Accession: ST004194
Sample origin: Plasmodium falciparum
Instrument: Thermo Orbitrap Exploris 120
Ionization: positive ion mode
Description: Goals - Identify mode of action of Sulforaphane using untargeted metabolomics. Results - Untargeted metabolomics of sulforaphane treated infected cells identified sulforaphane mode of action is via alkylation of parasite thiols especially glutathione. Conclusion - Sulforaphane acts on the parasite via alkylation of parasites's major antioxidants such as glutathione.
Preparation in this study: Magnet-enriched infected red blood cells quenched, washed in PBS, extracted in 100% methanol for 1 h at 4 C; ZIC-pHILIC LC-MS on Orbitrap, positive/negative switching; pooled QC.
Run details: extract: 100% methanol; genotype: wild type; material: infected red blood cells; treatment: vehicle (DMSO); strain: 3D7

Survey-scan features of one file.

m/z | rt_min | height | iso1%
85.061 | 2.33 | 4.5e5 | -
876.560 | 2.33 | 4.4e5 | -
804.575 | 2.33 | 4.1e5 | 63
88.288 | 2.33 | 3.0e5 | -
832.512 | 2.33 | 2.9e5 | -
90.731 | 2.33 | 2.5e5 | -
626.382 | 2.33 | 2.5e5 | -
745.502 | 2.34 | 7.0e5 | -
902.575 | 2.34 | 6.6e5 | 61
904.591 | 2.34 | 6.5e5 | -
878.575 | 2.34 | 6.2e5 | 48
658.408 | 2.34 | 4.8e5 | -
589.519 | 2.34 | 4.5e5 | -
598.491 | 2.34 | 4.2e5 | -
642.414 | 2.34 | 4.2e5 | -
630.377 | 2.34 | 3.9e5 | -
87.728 | 2.34 | 3.9e5 | -
313.274 | 2.34 | 3.5e5 | -
87.393 | 2.34 | 3.1e5 | -
84.726 | 2.34 | 2.7e5 | -
605.552 | 2.36 | 2.4e6 | 45
808.513 | 2.36 | 1.5e6 | 61
777.566 | 2.36 | 1.0e6 | -
798.532 | 2.36 | 7.8e5 | -
90.283 | 2.36 | 6.0e5 | -
651.536 | 2.36 | 5.1e5 | -
618.377 | 2.36 | 4.5e5 | -
672.387 | 2.36 | 3.5e5 | -
602.382 | 2.36 | 2.8e5 | -
784.513 | 2.38 | 2.4e6 | -
834.529 | 2.38 | 7.5e5 | -
369.352 | 2.38 | 6.2e5 | -
670.562 | 2.38 | 4.9e5 | -
882.606 | 2.38 | 4.8e5 | -
653.552 | 2.38 | 4.6e5 | -
758.498 | 2.38 | 4.5e5 | -
604.361 | 2.38 | 3.7e5 | -
608.525 | 2.39 | 9.4e5 | -
668.547 | 2.39 | 8.8e5 | -
782.497 | 2.39 | 8.2e5 | 41
